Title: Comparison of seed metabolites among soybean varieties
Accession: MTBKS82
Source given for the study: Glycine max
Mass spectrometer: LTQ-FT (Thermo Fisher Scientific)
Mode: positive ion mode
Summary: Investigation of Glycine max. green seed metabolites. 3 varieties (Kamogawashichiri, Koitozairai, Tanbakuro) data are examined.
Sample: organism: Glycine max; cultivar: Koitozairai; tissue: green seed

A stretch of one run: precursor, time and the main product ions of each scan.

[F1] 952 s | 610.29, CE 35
592.09 4
591.17 5
579.31 2
578.33 6
577.36 20
450.43 5
449.32 23
448.24 91
437.21 3
436.19 14
434.34 6
413.56 2
399.32 2
398.33 27
397.30 100
396.51 9
395.31 5
381.03 2
380.33 2
368.33 6
367.49 2
366.37 6
365.41 15
348.16 3
236.29 9
224.23 3
195.11 14
192.16 3

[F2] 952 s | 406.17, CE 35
388.26 2
317.18 2
277.11 8
260.19 12
259.19 100

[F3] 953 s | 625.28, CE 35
609.26 3
608.33 29
607.35 100
594.54 3
593.41 14
592.47 1
591.40 2
575.80 2
560.96 1
522.41 1
450.41 2
448.98 2
448.12 2
414.39 13
413.26 51
411.33 9
396.48 4
395.32 18
381.33 9
380.63 1
370.38 2
363.31 2
355.01 1
354.21 3
324.36 1
254.20 2
236.00 1
195.22 4

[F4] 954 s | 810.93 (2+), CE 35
1358.71 3
1222.63 7
1221.59 9
1166.66 5
1165.56 13
1164.55 21
1066.53 6
1065.53 7
995.65 3
994.59 4
793.99 4
793.22 11
789.04 9
788.08 15
738.15 6
737.51 18
736.65 100
727.75 6
723.71 2
722.71 17
681.64 5
680.60 39
679.88 38
667.00 4
666.15 20
538.40 2
421.44 3
308.24 4

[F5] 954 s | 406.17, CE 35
388.26 2
317.16 2
277.13 9
260.24 10
259.19 100

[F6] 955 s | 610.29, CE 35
593.39 2
592.41 3
591.40 2
578.39 8
577.38 25
450.25 4
449.24 22
448.25 97
437.28 3
436.26 11
434.25 4
399.40 5
398.27 24
397.23 100
395.27 5
381.29 3
368.30 11
366.24 7
365.19 12
354.11 2
348.28 4
337.25 3
336.25 3
236.19 8
224.25 3
196.11 2
195.10 16
174.13 4

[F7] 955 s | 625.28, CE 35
609.55 2
608.41 29
607.29 100
605.27 1
597.16 2
594.42 5
593.34 11
591.37 2
450.32 2
448.24 4
415.28 1
414.40 12
413.33 45
412.45 5
411.26 5
396.35 7
395.32 18
382.39 4
381.28 10
380.27 2
368.13 1
364.36 1
363.56 3
354.32 2
350.52 2
322.47 2
292.37 2
195.25 3

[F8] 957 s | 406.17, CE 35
388.24 2
317.16 2
277.09 9
260.14 11
259.13 100

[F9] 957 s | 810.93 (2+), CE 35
1358.93 3
1222.77 6
1221.60 9
1166.62 4
1165.75 12
1164.63 23
1067.48 2
1066.53 4
1065.66 10
994.46 6
795.03 3
793.71 8
792.87 3
788.94 6
788.15 19
738.11 10
737.48 10
736.65 100
728.11 5
727.51 3
723.73 7
722.60 15
681.52 3
680.59 38
679.85 39
667.00 4
666.09 19
456.24 3

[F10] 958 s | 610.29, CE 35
593.38 4
592.33 4
579.39 2
578.38 9
577.29 23
450.33 5
449.33 24
448.33 100
437.25 3
436.19 14
434.33 3
413.26 3
399.42 3
398.37 22
397.29 95
396.58 13
395.27 5
380.30 2
369.26 4
368.22 11
366.34 4
365.29 11
348.23 2
236.28 7
224.22 3
195.10 14
192.18 3
174.18 2

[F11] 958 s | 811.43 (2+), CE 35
1222.72 4
1221.67 7
1166.63 4
1165.56 11
1164.58 18
1066.55 4
1065.52 7
995.50 2
994.44 4
794.21 3
793.33 8
789.17 5
788.13 15
737.65 14
736.67 100
729.00 3
728.16 5
723.52 4
722.70 14
681.11 15
680.09 47
666.64 10
665.86 7
609.39 2
456.18 2
439.16 2
421.24 2
308.30 3

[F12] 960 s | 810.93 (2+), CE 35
1223.77 3
1222.68 5
1221.62 10
1166.69 4
1165.59 12
1164.62 22
1066.61 5
1065.55 9
995.67 2
994.51 4
793.70 6
792.82 3
789.12 3
788.23 20
737.57 21
736.64 100
728.49 3
727.75 5
723.57 5
722.70 15
681.67 2
680.96 11
680.07 68
666.64 9
665.83 9
611.65 2
538.46 3
308.19 3

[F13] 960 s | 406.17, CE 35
388.25 2
387.36 2
317.15 3
277.15 8
260.16 12
259.16 100
207.15 1

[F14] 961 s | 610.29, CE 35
593.44 2
592.46 5
591.50 2
579.32 2
578.35 8
577.40 23
576.76 2
450.21 3
449.30 25
448.30 95
436.21 15
434.22 3
413.46 2
399.44 2
398.31 22
397.29 100
396.41 9
395.42 4
369.25 2
368.35 8
367.72 3
366.26 6
365.20 12
336.34 3
236.18 8
224.21 3
195.14 16
174.23 3

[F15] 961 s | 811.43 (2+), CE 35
1223.72 2
1222.82 9
1221.66 10
1166.71 4
1165.65 17
1164.62 23
1066.72 6
1065.53 10
995.69 3
994.55 6
794.12 6
793.31 11
788.64 13
787.91 12
780.46 2
737.17 100
736.40 72
728.48 4
727.71 7
723.46 4
722.71 17
681.17 14
680.15 69
667.29 5
666.11 22
538.39 3
421.42 3
308.24 3

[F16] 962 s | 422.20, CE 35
413.26 8
412.55 4
410.76 5
409.98 7
404.98 100
404.26 21
403.22 10
402.57 8
399.86 2
397.94 11
391.22 10
387.50 4
386.76 76
384.56 3
377.38 3
376.11 11
369.28 2
364.76 5
359.13 4
357.25 2
354.02 3
340.78 6
304.74 2
291.79 6
242.86 13
227.48 2
225.04 54
207.15 15

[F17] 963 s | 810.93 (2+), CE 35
1222.75 4
1221.70 11
1166.65 6
1165.62 12
1164.63 21
1066.61 7
1065.57 9
1037.60 2
995.69 2
994.53 7
793.40 10
789.09 7
788.14 19
780.22 4
737.56 18
736.63 100
728.59 3
727.74 4
723.14 9
722.23 6
681.57 3
680.59 36
679.86 36
671.17 3
666.61 12
665.99 12
439.21 2
308.20 3

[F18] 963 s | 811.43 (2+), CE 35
1223.63 3
1222.59 5
1221.66 8
1166.73 3
1165.64 13
1164.60 17
1066.59 5
1065.50 8
994.65 3
794.66 3
793.98 4
793.14 7
789.52 3
788.76 9
787.99 15
780.60 3
737.59 23
736.65 100
727.79 9
723.64 3
722.69 14
681.12 11
680.12 56
671.09 2
667.16 3
666.21 17
456.36 2
308.28 4

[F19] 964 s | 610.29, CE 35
593.54 2
592.39 7
591.46 3
578.38 7
577.39 19
560.39 4
450.55 3
449.31 25
448.26 82
437.25 3
436.20 17
434.40 2
404.43 2
399.34 2
398.27 28
397.28 100
396.62 10
395.48 2
381.25 3
368.26 10
366.47 3
365.30 13
336.36 2
242.18 2
236.28 11
224.20 3
195.20 19
174.19 2

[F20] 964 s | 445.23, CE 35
428.34 6
427.29 30
331.08 9
330.12 100
302.17 2
285.25 2
284.31 1
229.15 4
217.16 20

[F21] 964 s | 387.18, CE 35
375.59 2
370.07 4
369.00 3
368.15 5
351.91 100
351.29 24
333.25 2
302.22 1
285.54 4
283.20 1
267.31 1
225.25 9
224.21 3
219.36 1
207.01 7
190.18 18
189.01 2
181.21 2
174.12 17
146.30 1
130.17 3

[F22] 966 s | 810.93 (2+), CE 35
1222.72 6
1221.63 8
1166.61 5
1165.57 11
1164.56 18
1066.53 4
1065.59 8
995.47 4
994.64 4
794.04 3
793.25 10
789.09 4
788.19 20
737.57 19
736.65 100
735.59 2
728.70 5
727.66 6
723.16 10
722.45 12
681.60 3
680.57 34
679.85 36
671.35 3
666.99 3
666.09 16
538.37 2
308.26 3

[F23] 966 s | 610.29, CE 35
592.38 3
578.40 9
577.38 25
450.24 5
449.26 29
448.30 100
437.37 3
436.26 15
434.23 3
399.37 3
398.39 28
397.32 85
396.57 8
395.49 5
380.35 2
369.32 2
368.35 11
366.22 6
365.27 14
348.29 3
336.26 3
236.31 7
224.13 3
215.00 2
196.16 3
195.12 19
192.27 2
174.20 5

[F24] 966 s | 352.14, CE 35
343.68 8
341.94 5
335.15 9
334.20 13
333.35 5
332.55 3
316.28 2
308.37 3
306.10 5
305.16 6
290.21 2
274.22 6
263.13 3
253.11 3
249.25 29
232.25 10
231.25 7
191.25 3
190.15 100
188.71 3
185.21 5
177.14 6
174.21 46
173.23 5
172.03 18
157.50 2
130.15 22
111.18 3

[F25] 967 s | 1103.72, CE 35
1085.78 5
1084.74 15
1083.62 26
1045.63 6
1044.62 19
1043.42 37
894.47 5
893.44 6
892.42 14
891.45 4
859.35 6
834.34 7
746.67 4
668.36 4
667.36 12
666.35 40
665.35 100
648.54 8
647.40 22
632.28 7
608.43 8
607.40 9
536.56 5
504.36 7
487.22 4
486.44 8
485.36 13
339.23 6

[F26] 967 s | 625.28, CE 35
609.19 2
608.34 54
607.35 100
594.27 10
593.32 23
578.57 2
576.30 2
492.39 2
451.57 2
450.37 3
448.33 3
417.20 2
414.19 18
413.26 80
411.45 12
396.37 11
395.27 21
381.36 15
380.34 2
363.22 7
351.12 2
322.18 3
321.30 4
292.38 4
238.43 2
205.13 2
196.02 3
195.12 7

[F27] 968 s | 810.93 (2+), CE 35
1222.66 6
1221.66 9
1166.56 3
1165.60 12
1164.64 16
1067.52 2
1066.54 4
1065.53 8
995.55 3
994.53 5
794.78 2
794.02 5
793.19 7
789.15 5
788.19 16
780.51 2
737.66 18
736.60 100
727.66 6
724.09 2
722.69 16
681.04 13
680.11 56
666.64 12
665.88 9
456.27 2
421.23 2
308.26 2

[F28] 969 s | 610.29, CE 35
593.51 3
592.48 3
591.28 2
579.34 2
578.39 8
577.33 22
450.31 3
449.30 22
448.20 82
437.26 3
436.29 13
434.25 3
413.45 3
399.24 4
398.25 22
397.24 100
395.31 3
381.32 2
380.27 3
368.27 12
366.42 5
365.28 13
336.23 2
236.31 8
224.14 3
195.20 15
192.22 2
174.24 3

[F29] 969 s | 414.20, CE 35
400.28 1
396.88 100
395.36 1
379.05 40
360.86 1
345.89 3
344.78 1
306.97 2
166.35 1

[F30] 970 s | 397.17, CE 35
380.11 5
379.04 100
376.07 1
367.18 2
361.17 3
338.14 1
337.30 4
258.61 2
205.33 2
193.17 3
184.22 1
178.21 1
175.41 2
158.18 1

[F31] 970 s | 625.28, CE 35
615.86 2
609.53 2
608.36 40
607.34 100
594.30 6
593.36 12
576.35 1
529.97 3
492.30 2
450.32 3
448.27 2
436.27 2
414.30 9
413.27 50
411.41 8
396.30 5
395.32 18
382.10 2
381.30 11
364.55 2
363.47 5
350.80 2
321.64 1
318.29 1
274.35 1
205.21 10
195.16 5
188.15 3

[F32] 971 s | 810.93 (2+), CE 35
1223.77 5
1222.70 8
1221.62 14
1166.53 5
1165.64 26
1164.58 30
1067.77 4
1066.53 10
1065.56 16
995.62 4
994.47 8
794.27 7
793.17 11
788.57 14
787.87 12
738.08 11
737.07 99
736.41 99
728.18 6
727.45 6
723.65 11
722.62 31
681.18 18
680.11 100
666.61 14
665.85 17
611.21 4
308.34 8

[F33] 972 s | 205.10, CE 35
189.14 10
188.12 100

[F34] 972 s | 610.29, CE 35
593.41 2
592.37 3
591.41 2
580.28 2
579.34 2
578.31 9
577.32 24
450.34 5
449.29 22
448.25 89
437.23 4
436.18 12
434.25 2
399.33 3
398.31 23
397.24 100
395.36 3
381.24 2
368.30 11
366.36 5
365.27 11
348.28 2
337.26 2
336.29 2
236.09 7
224.27 3
195.20 14
174.21 3

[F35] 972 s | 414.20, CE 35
405.17 1
399.71 1
397.59 1
396.84 100
384.19 2
380.10 1
379.10 38
375.35 1
367.44 1
361.23 1
347.02 2
346.05 8
324.79 1
255.64 1
207.33 1
166.16 2

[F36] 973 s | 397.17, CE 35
380.39 12
379.10 100
378.47 29
377.37 4
365.78 5
364.90 6
362.32 10
361.11 23
351.09 3
341.29 2
337.36 7
325.17 4
321.04 3
319.29 4
307.53 4
283.40 4
281.15 3
236.40 3
217.04 4
205.16 22
193.18 39
188.02 7
181.20 3
176.03 10
175.28 2
174.45 3
158.16 9
129.20 3

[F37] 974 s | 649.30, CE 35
205.13 100
188.14 39

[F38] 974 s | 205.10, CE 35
189.12 10
188.13 100

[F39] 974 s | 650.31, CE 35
206.18 9
205.13 100
189.16 4
188.10 36

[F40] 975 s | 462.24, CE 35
444.71 40
443.57 4
426.77 100
425.79 8
409.28 2
265.15 98
247.04 4
203.34 1

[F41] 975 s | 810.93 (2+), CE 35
1222.65 9
1221.68 13
1166.66 8
1165.60 21
1164.58 40
1066.44 8
1065.55 16
995.40 6
994.45 8
794.15 4
793.37 12
788.60 16
787.93 18
737.69 27
737.01 89
736.40 94
728.35 7
727.63 14
723.43 6
722.69 27
681.06 27
680.09 100
671.51 4
667.10 5
666.17 34
538.43 4
421.33 4
308.27 4

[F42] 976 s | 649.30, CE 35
205.19 100
188.15 39

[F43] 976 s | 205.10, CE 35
189.14 11
188.12 100

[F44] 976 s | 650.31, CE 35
206.15 8
205.14 100
189.20 3
188.12 36

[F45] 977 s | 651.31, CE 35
206.18 26
205.07 100
189.22 10
188.16 39

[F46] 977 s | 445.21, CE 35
429.17 3
428.13 9
426.96 58
426.29 21
425.34 9
373.40 2
339.83 3
331.42 5
330.25 16
313.28 2
310.42 4
297.13 1
285.31 3
282.64 6
266.30 2
265.21 100
262.22 2
247.34 4
241.34 3
240.16 10
230.19 7
212.71 2
206.19 9
205.24 12
203.17 3
198.66 3
193.05 2
181.97 2

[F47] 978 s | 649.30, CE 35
205.08 100
188.10 37

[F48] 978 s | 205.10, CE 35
189.17 9
188.14 100

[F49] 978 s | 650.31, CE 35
206.13 7
205.09 100
189.22 4
188.13 35

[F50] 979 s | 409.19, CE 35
205.14 100
188.22 36
146.10 3

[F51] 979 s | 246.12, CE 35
229.32 96
228.10 81
227.25 43
219.17 20
217.90 36
217.05 27
216.26 52
211.09 16
210.46 29
209.11 35
205.17 100
204.09 96
203.28 73
202.29 39
201.17 26
198.22 15
192.26 22
191.27 13
189.08 21
187.17 21
176.14 24
159.15 46
147.17 16
145.16 33
135.15 15
133.21 17
114.26 38
112.98 20
